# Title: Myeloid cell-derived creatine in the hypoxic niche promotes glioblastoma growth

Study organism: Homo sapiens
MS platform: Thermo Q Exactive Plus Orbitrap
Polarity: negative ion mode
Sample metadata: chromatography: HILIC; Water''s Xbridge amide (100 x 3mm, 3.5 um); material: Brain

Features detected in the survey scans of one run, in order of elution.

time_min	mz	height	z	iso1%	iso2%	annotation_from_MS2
0.17	136.9992	5.5e6	-	-	-
0.17	89.0244	4.9e6	-	-	-
0.53	112.0515	4.5e6	-	-	-
0.69	109.0042	1.1e7	-	-	-
0.73	136.9992	5.8e6	-	-	-
0.73	112.0515	4.0e6	-	-	-
0.79	89.0243	5.2e6	-	-	-
0.79	60.0170	4.2e6	-	-	-
0.83	112.0515	4.1e6	-	-	-
0.93	141.0169	3.5e6	-	-	-
0.96	109.0042	1.1e7	-	-	-
1.02	60.0170	4.0e6	-	-	-
1.12	109.0042	1.1e7	-	-	-
1.16	136.9992	5.5e6	-	-	-
1.26	60.0171	4.1e6	1	2	-
1.45	60.0171	4.0e6	-	-	-
1.49	109.0042	1.1e7	-	-	-
1.59	109.0042	1.1e7	-	-	-
1.62	60.0170	4.2e6	-	-	-
1.69	141.0169	3.5e6	-	-	-
1.72	60.0171	3.9e6	-	-	-
1.85	109.0042	1.0e7	-	-	-
1.88	89.0243	4.9e6	-	-	-
1.92	60.0170	4.0e6	-	-	-
2.05	119.0349	2.2e7	-	-	-
2.05	89.0243	4.9e6	-	-	-
2.08	109.0042	1.0e7	-	-	-
2.25	60.0170	4.1e6	-	-	-
2.35	141.0169	3.5e6	-	-	-
2.48	89.0243	4.7e6	-	-	-
2.48	60.0170	4.2e6	-	-	-
2.61	60.0171	4.1e6	-	-	-
2.78	60.0172	4.7e6	1	2	-
2.78	141.0169	3.9e6	-	-	-
2.81	339.2001	8.0e7	1	21	4
2.81	265.1478	1.2e7	1	11	5
2.84	325.1844	5.7e7	1	19	4
2.84	239.0596	5.5e6	-	-	-
2.87	311.1686	2.1e7	1	18	4
2.87	60.0170	4.7e6	1	2	-
2.87	297.1530	4.1e6	1	13	-
2.87	249.1495	3.9e6	1	16	-
2.91	212.9791	1.0e7	-	-	-
2.91	168.9893	8.5e6	1	3	-
2.94	233.1546	1.0e7	-	-	-
2.94	141.0169	4.2e6	-	-	-
2.97	434.2663	9.5e6	-	-	-
2.97	373.2962	8.0e6	-	-	-
2.97	188.9863	7.7e6	-	-	-
2.97	461.2910	5.6e6	-	-	-
3.01	331.2643	3.5e7	-	-	-
3.01	425.2102	4.7e6	-	-	-
3.01	389.2914	3.8e6	-	-	-
3.04	329.2486	2.2e8	1	23	3
3.04	363.2097	1.1e8	1	24	33
3.04	473.2182	9.6e7	1	28	5
3.04	172.9913	2.8e7	-	-	-
3.04	309.2798	1.2e7	-	-	-
3.04	449.1737	1.2e7	-	-	-
3.04	365.2254	7.3e6	-	-	-
3.04	459.2027	6.8e6	-	-	-
3.04	423.2209	3.8e6	-	-	-
3.07	327.2331	2.1e9	1	24	2
3.07	655.4750	1.9e8	1	48	17
3.07	631.4753	8.6e7	1	49	16
3.07	741.4401	5.5e7	1	52	-
3.07	305.2486	4.9e7	1	26	-
3.07	283.2641	1.9e7	1	23	-
3.07	609.4900	1.3e7	-	-	-
3.07	307.2642	1.3e7	1	20	-
3.07	717.4399	1.3e7	1	50	-
3.07	693.4367	1.1e7	1	46	-
3.07	341.1797	4.5e6	-	-	-
3.10	303.2330	1.2e9	1	22	2
3.10	281.2485	2.7e8	1	19	3
3.10	607.4737	6.5e7	1	51	-
3.10	583.4742	4.0e7	1	45	-
3.10	561.4892	2.0e7	-	-	-
3.10	339.2098	1.5e7	1	24	40
3.10	301.2174	1.2e7	-	-	-
3.10	325.2175	5.1e6	-	-	-
3.10	341.2694	4.0e6	-	-	-
3.13	279.2329	2.4e9	1	20	2
3.13	559.4743	9.6e7	-	-	-	C36H63O4-
3.13	535.4727	2.1e7	-	-	-
3.13	339.2543	2.0e7	-	-	-
3.13	315.2097	1.7e7	-	-	-
3.13	434.2735	1.3e7	-	-	-
3.13	325.2386	1.2e7	-	-	-
3.13	267.2330	5.9e6	-	-	-
3.13	69.8097	4.8e6	-	-	-
3.17	255.2330	3.1e8	1	17	-
3.17	253.2173	1.1e8	1	15	-
3.17	277.2174	8.0e7	1	15	17
3.17	426.3016	1.4e7	-	-	-
3.17	315.2541	9.2e6	-	-	-
3.17	402.3016	7.4e6	-	-	-
3.17	375.2211	5.6e6	-	-	-
3.17	377.2099	5.2e6	-	-	-
3.20	251.2016	3.0e7	-	-	-
